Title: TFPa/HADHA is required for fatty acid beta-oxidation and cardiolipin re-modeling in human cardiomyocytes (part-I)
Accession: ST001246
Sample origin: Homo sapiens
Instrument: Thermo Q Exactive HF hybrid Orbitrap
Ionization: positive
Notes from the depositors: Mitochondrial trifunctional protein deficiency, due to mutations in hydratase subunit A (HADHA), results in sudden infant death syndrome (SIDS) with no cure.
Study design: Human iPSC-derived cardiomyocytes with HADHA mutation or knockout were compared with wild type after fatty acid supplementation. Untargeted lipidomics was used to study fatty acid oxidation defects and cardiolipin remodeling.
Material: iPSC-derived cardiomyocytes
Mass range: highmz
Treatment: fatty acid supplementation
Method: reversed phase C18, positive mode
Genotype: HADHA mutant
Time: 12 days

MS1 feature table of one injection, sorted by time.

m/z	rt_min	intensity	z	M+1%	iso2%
1576.3651	9.85	1.0e5	1	121	76
1637.8864	9.85	8.7e4	1	98	-
1640.8924	9.85	7.9e4	1	67	36
1749.4917	9.85	7.6e4	1	109	79
1508.9569	9.85	7.2e4	2	108	-
1775.5065	9.85	7.2e4	-	-	-
1515.9559	9.85	6.6e4	-	-	-
1511.4824	9.85	6.5e4	2	119	-
1517.9564	9.85	5.2e4	-	-	-
1496.4584	9.85	4.4e4	1	82	-
1695.8440	9.85	3.9e4	1	121	-
1473.2656	9.85	3.8e4	-	-	-
1671.8281	9.85	3.7e4	-	-	-
1579.9293	9.85	1.7e5	1	109	88
1477.0683	9.85	1.2e5	-	-	-
1777.5140	9.85	7.4e4	-	-	-
1487.4830	9.85	7.4e4	-	-	-
1509.9656	9.85	6.8e4	2	101	-
1500.4905	9.85	6.4e4	1	68	-
1674.4644	9.85	5.5e4	-	-	-
1487.9847	9.85	5.1e4	-	-	-
1543.1292	9.85	4.5e4	1	115	-
1522.4731	9.86	7.0e4	1	68	-
1523.9783	9.87	3.0e5	-	-	-
1460.0393	9.87	1.7e5	1	22	-
1639.8913	9.87	8.3e4	-	-	-
1510.9749	9.87	6.0e4	-	-	-
1801.5190	9.87	5.9e4	1	125	69
1516.9588	9.87	5.5e4	-	-	-
1673.4572	9.87	4.2e4	-	-	-
1456.2346	9.87	3.8e4	1	101	-
1488.4844	9.87	3.7e4	1	47	-
1776.5091	9.87	9.9e4	-	-	-
1583.9371	9.87	4.7e4	-	-	-
1512.4893	9.87	4.4e4	-	-	-
1605.3902	9.87	3.9e4	1	44	-
1827.5330	9.87	3.7e4	1	92	-
1857.4955	9.90	1.3e5	-	-	-
1699.4755	9.90	4.0e4	1	152	-
1504.0215	9.91	4.7e5	1	90	50
1832.4917	9.91	3.4e5	1	123	-
1602.3830	9.91	1.7e5	1	106	59
1547.9881	9.91	1.3e5	-	-	-
1883.5121	9.91	1.1e5	-	-	-
1624.4479	9.91	5.9e4	-	-	-
1908.5232	9.91	5.7e4	1	144	-
1664.9066	9.91	5.4e4	1	89	68
1725.4929	9.91	4.7e4	1	108	-
1526.0019	9.91	2.1e5	1	92	-
1277.3539	9.91	1.0e5	1	99	74
1549.9968	9.91	6.8e4	-	-	-
1605.9480	9.91	5.8e4	1	123	-
1276.3534	9.92	7.4e4	-	-	-
1473.9783	9.92	1.0e5	-	-	-
1628.3992	9.94	3.8e5	1	114	70
1548.9911	9.94	1.3e5	-	-	-
1508.0561	9.94	1.1e5	-	-	-
1530.0357	9.94	5.7e4	-	-	-
1651.4670	9.94	4.8e4	-	-	-
1215.9709	9.95	4.0e4	-	-	-
1684.4447	9.96	7.6e4	1	26	-
1649.4604	9.96	6.5e4	1	130	-
1752.5127	9.96	5.2e4	-	-	-
1241.9878	9.96	4.9e4	1	75	-
1623.4433	9.96	4.8e4	-	-	-
1675.4769	9.98	8.2e4	1	118	77
1709.4561	9.99	2.4e5	1	33	10
1525.0835	9.99	1.1e5	-	-	-
1701.4918	9.99	8.0e4	1	112	71
1499.2802	9.99	6.9e4	-	-	-
1531.0426	9.99	5.4e4	-	-	-
1778.5268	9.99	5.1e4	-	-	-
1509.0608	9.99	9.0e4	1	49	-
1524.2938	10.00	7.1e4	1	114	-
1498.2777	10.00	6.6e4	-	-	-
1500.2805	10.00	3.6e4	-	-	-
1368.1585	10.01	1.2e5	1	105	53
1363.2035	10.01	7.2e4	1	102	56
1550.3093	10.02	4.3e4	1	110	60
1526.0907	10.06	6.9e4	-	-	-
1858.5078	10.06	2.0e5	-	-	-
1939.5659	10.06	4.9e4	-	-	-
1884.5246	10.07	2.9e5	1	138	-
1859.5123	10.07	2.8e5	-	-	-
1910.5401	10.07	2.5e5	1	131	97
1936.5566	10.07	1.1e5	1	138	98
1803.5406	10.09	6.7e4	1	112	-
1829.5553	10.09	6.5e4	1	107	-
1855.5675	10.09	4.8e4	1	108	-
1428.9956	10.12	3.1e5	-	-	-
1449.9718	10.12	1.6e5	1	99	-
1471.9552	10.12	1.2e5	1	79	-
1426.0513	10.12	7.8e4	1	29	-
1427.9917	10.14	3.7e5	-	-	-
1475.9858	10.14	1.4e5	1	92	-
1728.5114	10.14	9.3e4	-	-	-
1654.4156	10.14	5.5e4	1	119	76
1694.4465	10.14	4.7e4	1	103	74
1497.9694	10.15	1.1e5	1	91	-
1720.4599	10.15	5.0e4	1	127	90
1703.4977	10.15	4.4e4	1	37	-
1555.9335	10.15	3.9e4	1	97	79
1450.0571	10.15	5.0e5	1	50	-
1454.0072	10.15	3.9e5	1	86	-
1746.4784	10.15	4.7e4	-	-	-
1747.4813	10.16	5.3e4	1	63	-
1581.9460	10.16	4.5e4	1	93	68
1502.0008	10.17	1.8e5	-	-	-
1524.9888	10.17	1.0e5	-	-	-
1452.0693	10.17	6.1e4	1	26	-
1480.0213	10.19	4.2e5	1	86	-
1503.0055	10.19	1.6e5	-	-	-
1525.9951	10.19	7.5e4	-	-	-
1460.0473	10.19	4.1e5	1	34	10
1887.5426	10.19	3.5e5	1	85	-
1523.9859	10.19	1.3e5	-	-	-
1528.0106	10.19	5.2e4	-	-	-
1772.4925	10.22	4.4e4	1	106	92
1920.5010	10.22	3.9e4	1	120	-
1484.0550	10.23	3.8e5	1	85	41
1753.5220	10.23	3.7e5	1	123	83
1501.0825	10.23	3.5e5	1	84	39
1913.5604	10.23	2.0e5	-	-	-
1506.0354	10.23	1.4e5	1	89	-
1868.4634	10.23	1.2e5	1	145	-
1351.3711	10.23	1.2e5	1	99	73
1478.0826	10.23	1.1e5	-	-	-
1842.4446	10.23	1.1e5	1	142	-
1871.4748	10.23	1.0e5	-	-	-
1727.5080	10.23	8.9e4	-	-	-
1939.5761	10.23	8.8e4	-	-	-
1894.4832	10.23	7.9e4	-	-	-
1350.3710	10.23	7.4e4	-	-	-
1817.4284	10.23	7.1e4	1	85	-
1827.4869	10.23	6.9e4	1	73	-
1929.4252	10.23	6.7e4	1	80	-
1926.4193	10.23	5.9e4	1	131	-
1800.4655	10.23	5.6e4	1	113	60
1952.4405	10.23	4.5e4	1	119	-
1900.4067	10.23	4.4e4	1	155	-
1529.0157	10.23	4.1e4	-	-	-
1986.3833	10.23	4.1e4	1	94	78
1956.4464	10.23	3.7e4	-	-	-
1898.4896	10.24	3.9e4	1	62	-
1511.0729	10.24	3.7e4	-	-	-
1928.4245	10.25	8.2e4	-	-	-
1826.4853	10.25	5.3e4	-	-	-
1853.4942	10.25	4.7e4	1	68	-
1895.4859	10.25	1.2e5	-	-	-
1872.4731	10.25	6.7e4	1	53	-
1922.5089	10.25	5.4e4	-	-	-
1475.9853	10.25	5.1e4	-	-	-
1656.4264	10.26	8.8e4	1	125	-
1510.0680	10.26	5.8e4	-	-	-
1954.4447	10.26	5.5e4	1	89	-
1527.0966	10.26	5.4e4	-	-	-
1831.5679	10.26	3.3e5	1	137	87
1870.4694	10.26	1.5e5	-	-	-
1857.5823	10.26	1.2e5	1	129	77
1896.4911	10.26	1.1e5	1	64	-
1677.4931	10.26	1.0e5	1	117	-
1889.5580	10.28	3.2e5	-	-	-
1703.5060	10.28	2.1e5	1	120	-
1883.5983	10.29	5.0e4	1	115	-
1729.5227	10.30	3.2e5	1	117	-
1606.4144	10.30	2.4e5	1	106	62
1601.4593	10.30	8.5e4	1	111	57
1792.4267	10.30	4.7e4	1	140	-
1892.5686	10.30	4.5e4	-	-	-
1819.4506	10.31	7.4e4	-	-	-
1476.2896	10.31	5.0e4	1	114	62
1636.4437	10.31	8.2e4	-	-	-
1627.4747	10.32	2.9e5	1	106	67
1502.3079	10.32	4.5e4	1	108	-
1756.5413	10.33	3.7e5	-	-	-
1782.5565	10.33	3.0e5	-	-	-
1742.4057	10.33	1.0e5	1	118	98
1700.4354	10.33	7.8e4	1	128	79
1827.3953	10.33	6.0e4	-	-	-
1722.4741	10.33	5.3e4	1	101	-
1717.4035	10.33	5.0e4	1	72	-
1674.4174	10.34	5.4e4	1	110	65
1244.0019	10.34	5.0e4	1	110	45
1800.3726	10.34	3.7e4	1	157	-
1748.4934	10.34	5.2e4	1	127	100
1528.3247	10.34	4.9e4	1	111	55
1684.7212	10.35	4.1e4	-	-	-
1683.5269	10.35	1.2e5	-	-	-
1752.4603	10.35	8.5e4	-	-	-
1726.4489	10.35	7.9e4	1	122	94
1828.3886	10.35	6.7e4	1	68	-
1746.4232	10.35	4.1e4	-	-	-
1768.4270	10.35	1.2e5	1	128	-
1711.7444	10.35	6.3e4	-	-	-
1685.5871	10.35	5.6e4	-	-	-
1852.4032	10.36	4.6e4	1	139	-
1826.3882	10.36	4.4e4	-	-	-
1754.4711	10.37	7.0e4	-	-	-
1796.4511	10.37	1.6e5	1	58	37
1715.4930	10.37	1.5e5	1	21	-
1794.4468	10.37	1.3e5	-	-	-
1804.4923	10.37	3.8e4	-	-	-
1735.5518	10.38	7.9e4	-	-	-
1795.4500	10.39	1.7e5	-	-	-
1879.4204	10.39	4.7e4	1	94	78
1711.7412	10.39	4.0e4	-	-	-
1846.4751	10.40	7.3e4	-	-	-
1805.4963	10.40	5.2e4	1	66	-
1774.5077	10.40	4.4e4	1	150	-
1270.0164	10.40	3.8e4	-	-	-
1783.5675	10.40	4.0e5	-	-	-
1807.5708	10.40	2.8e5	1	125	-
1859.6024	10.40	1.1e5	1	125	-
1820.4606	10.40	9.9e4	1	115	-
1940.5890	10.40	9.8e4	1	130	-
1753.4669	10.40	9.1e4	-	-	-
1778.4755	10.40	6.8e4	1	109	70
1736.7613	10.40	4.0e4	1	114	71
1833.5859	10.40	1.9e5	1	136	-
1914.5709	10.40	1.5e5	1	135	-
1967.6071	10.40	5.6e4	-	-	-
1896.4964	10.40	5.5e4	1	125	-
1554.3396	10.43	5.3e4	1	99	-
1580.3554	10.44	6.6e4	1	127	77
1849.4848	10.44	5.7e4	-	-	-
1907.4339	10.44	4.3e4	-	-	-
1760.5594	10.45	1.1e5	-	-	-
1607.3754	10.45	5.5e4	1	61	-
1847.4794	10.46	9.3e4	1	84	-
1801.5251	10.46	5.4e4	-	-	-
1606.3685	10.46	4.5e4	-	-	-
1905.4413	10.46	4.5e4	1	111	-
1434.0396	10.48	1.1e5	1	75	-
1786.5722	10.48	9.2e4	-	-	-
1296.0337	10.48	3.9e4	-	-	-
1436.0480	10.50	4.1e4	-	-	-
1890.5693	10.50	4.3e5	1	135	-
1698.4791	10.50	5.5e4	1	123	72
1826.5421	10.50	4.5e4	1	116	-
1800.5220	10.50	4.1e4	-	-	-
1429.3920	10.50	3.9e4	-	-	-
1966.5998	10.50	3.9e4	-	-	-
1917.5904	10.51	3.2e5	-	-	-
1724.4931	10.51	1.2e5	1	115	72
1426.3897	10.51	1.1e5	1	82	-
1451.0665	10.51	9.6e4	1	74	33
1478.0934	10.51	6.0e4	-	-	-
1486.0683	10.51	4.0e4	-	-	-
1820.5487	10.51	3.8e4	1	114	-
1461.0586	10.51	7.6e4	-	-	-
1911.6368	10.52	3.7e4	1	142	-
1942.6039	10.52	1.2e5	1	130	-
1916.5868	10.52	2.4e5	-	-	-
1750.5087	10.52	1.6e5	1	114	73
1425.3907	10.52	9.8e4	-	-	-
1477.0811	10.52	7.8e4	-	-	-
1885.6210	10.52	6.9e4	1	127	-
1424.3885	10.52	6.8e4	-	-	-
1428.3870	10.52	5.8e4	-	-	-
1822.5427	10.52	4.3e4	1	57	-
1968.6251	10.52	3.9e4	-	-	-
1776.5245	10.53	1.5e5	1	115	74
1460.0555	10.53	9.1e4	-	-	-
1802.5404	10.53	7.5e4	-	-	-
1933.4568	10.53	4.7e4	-	-	-
1956.4694	10.53	4.6e4	1	142	-
1772.5424	10.53	3.7e4	-	-	-
1462.0619	10.53	4.2e4	1	34	-
1504.1104	10.53	3.7e4	-	-	-
1898.5099	10.55	1.1e5	1	171	-
1803.5444	10.55	1.0e5	1	60	-
1958.4737	10.55	7.2e4	-	-	-
1984.4937	10.55	6.2e4	1	81	-
1925.5337	10.55	1.4e5	-	-	-
1813.5895	10.55	6.2e4	-	-	-
1969.6255	10.55	5.8e4	-	-	-
1864.6148	10.56	1.6e5	-	-	-
1927.5380	10.56	8.8e4	1	55	-
1924.5294	10.56	8.1e4	-	-	-
1875.4947	10.56	6.9e4	1	70	-
1950.5463	10.56	4.5e4	-	-	-
1909.5601	10.56	4.4e4	-	-	-
1861.6151	10.58	4.6e5	1	125	87
1926.5360	10.58	1.3e5	-	-	-
1847.4737	10.58	5.6e4	1	83	-
1856.5300	10.58	4.6e4	1	134	-
1882.5437	10.58	4.3e4	1	122	-
1953.5563	10.58	3.7e4	1	55	-
1784.5726	10.58	4.7e5	1	62	28
1887.6317	10.58	1.5e5	1	135	93
1872.4867	10.58	8.3e4	1	157	-
1902.5218	10.58	5.9e4	-	-	-
1960.4750	10.58	4.4e4	-	-	-
1970.6311	10.58	4.2e4	-	-	-
1982.4875	10.58	4.0e4	-	-	-
1983.4900	10.60	6.2e4	-	-	-
1959.4754	10.60	6.2e4	-	-	-
1830.5282	10.60	5.3e4	1	94	62
1931.4583	10.60	4.4e4	1	116	-
1858.5324	10.60	3.8e4	-	-	-
1951.5515	10.60	6.0e4	1	87	-
1830.5606	10.63	3.7e4	-	-	-
1918.6008	10.64	3.9e5	1	123	91
1944.6135	10.64	1.3e5	1	111	-
1913.6464	10.64	6.8e4	1	127	-
1848.5665	10.64	5.6e4	-	-	-
1850.5774	10.64	4.8e4	-	-	-
1921.6128	10.65	1.5e5	1	34	-
1849.5717	10.65	5.7e4	-	-	-
1890.6328	10.65	5.5e4	-	-	-
1946.6240	10.66	9.9e4	1	45	18
1796.5303	10.66	7.7e4	1	132	110
1822.5470	10.66	6.8e4	1	135	101
1771.5178	10.66	6.6e4	1	137	-
1915.6523	10.66	6.2e4	-	-	-
1828.5569	10.66	4.8e4	1	117	-
1712.4828	10.67	2.1e5	-	-	-
1707.5377	10.67	6.6e4	1	128	-
1733.5559	10.68	3.1e5	1	116	-
1746.5141	10.68	9.8e4	-	-	-
1694.4894	10.68	7.7e4	1	87	93
1807.5144	10.68	3.7e4	-	-	-
1636.4607	10.69	2.2e5	1	128	70
1752.5248	10.69	3.6e4	1	109	-
1720.5043	10.69	1.1e5	1	109	81
1848.4911	10.69	5.8e4	1	138	-
1670.4802	10.69	3.6e4	1	86	64
1875.5150	10.70	5.8e4	1	119	-
1857.4415	10.70	5.4e4	-	-	-
1506.3387	10.71	1.7e5	1	112	64
1631.5062	10.71	1.4e5	1	111	62
1747.5170	10.71	1.0e5	-	-	-
1480.3242	10.71	9.0e4	1	99	68
1773.4574	10.71	2.0e5	1	69	65
1704.4654	10.71	6.3e4	1	106	107
1859.4390	10.71	4.0e4	-	-	-
1741.8042	10.72	7.9e4	-	-	-
1302.2029	10.72	6.3e4	-	-	-
1803.4935	10.72	6.3e4	-	-	-
1798.4711	10.73	2.1e5	1	110	-
1757.4972	10.73	1.9e5	-	-	-
1322.2440	10.73	1.3e5	1	31	-
1730.4815	10.73	1.3e5	1	111	61
1741.2457	10.73	7.6e4	-	-	-
1779.5390	10.73	6.5e4	1	75	-
1802.4817	10.74	1.1e5	-	-	-
1324.1865	10.74	9.5e4	-	-	-
1303.2086	10.74	5.6e4	-	-	-
1887.4683	10.74	3.8e4	-	-	-
1293.2164	10.75	2.9e5	1	89	46
1864.6333	10.75	1.7e5	-	-	-
1758.5024	10.75	1.3e5	-	-	-
1756.4981	10.75	1.2e5	-	-	-
1532.3558	10.76	1.8e5	1	105	64
1808.5205	10.76	8.4e4	-	-	-
1539.2450	10.76	3.9e4	1	47	-
1783.5121	10.76	1.4e5	-	-	-
1325.1935	10.76	1.0e5	1	66	-
1558.3701	10.76	9.8e4	1	112	84
1835.5375	10.76	6.4e4	1	75	-
1298.1718	10.76	5.0e4	1	112	39
1860.4469	10.76	3.8e4	-	-	-
1825.4976	10.76	3.0e5	1	89	-
1804.5536	10.76	4.3e4	1	135	-
1890.6507	10.77	8.0e4	-	-	-
1345.2491	10.77	6.4e4	1	73	48
1782.5079	10.77	1.3e5	-	-	-
1809.5246	10.77	1.0e5	1	73	-
1498.4084	10.77	9.2e4	-	-	-
1884.4553	10.77	8.4e4	1	70	-
1882.4517	10.77	5.7e4	-	-	-
1858.4405	10.77	4.2e4	-	-	-
1927.5476	10.77	4.1e4	1	88	-
1471.0335	10.77	3.7e4	-	-	-
1824.4936	10.78	2.2e5	-	-	-
1850.5086	10.78	1.5e5	1	120	-
1499.4103	10.78	1.4e5	1	109	96
1784.5152	10.78	1.0e5	-	-	-
1834.5332	10.78	6.9e4	-	-	-
1909.4748	10.78	6.1e4	-	-	-
1943.4176	10.78	4.1e4	1	68	-
1911.4714	10.78	5.8e4	1	81	50
1830.5499	10.78	4.2e4	1	104	-
1883.4566	10.79	6.6e4	-	-	-
1908.4697	10.79	4.7e4	-	-	-
1299.0529	10.80	5.0e4	-	-	-
1895.6057	10.80	4.5e5	-	-	-
1774.5479	10.80	1.8e5	-	-	-
1748.5292	10.80	1.7e5	1	120	-
1722.5122	10.80	1.4e5	-	-	-
1877.5276	10.80	9.7e4	1	92	64
1910.4739	10.80	7.7e4	-	-	-
1697.4990	10.80	7.3e4	-	-	-
1936.4881	10.80	4.6e4	-	-	-
1968.4285	10.80	4.4e4	1	76	-
1272.0343	10.80	4.3e4	-	-	-
1800.5662	10.81	1.0e5	1	131	-
1584.3870	10.81	4.2e4	1	110	-
1775.5497	10.81	2.0e5	-	-	-
1920.6194	10.81	1.6e5	-	-	-
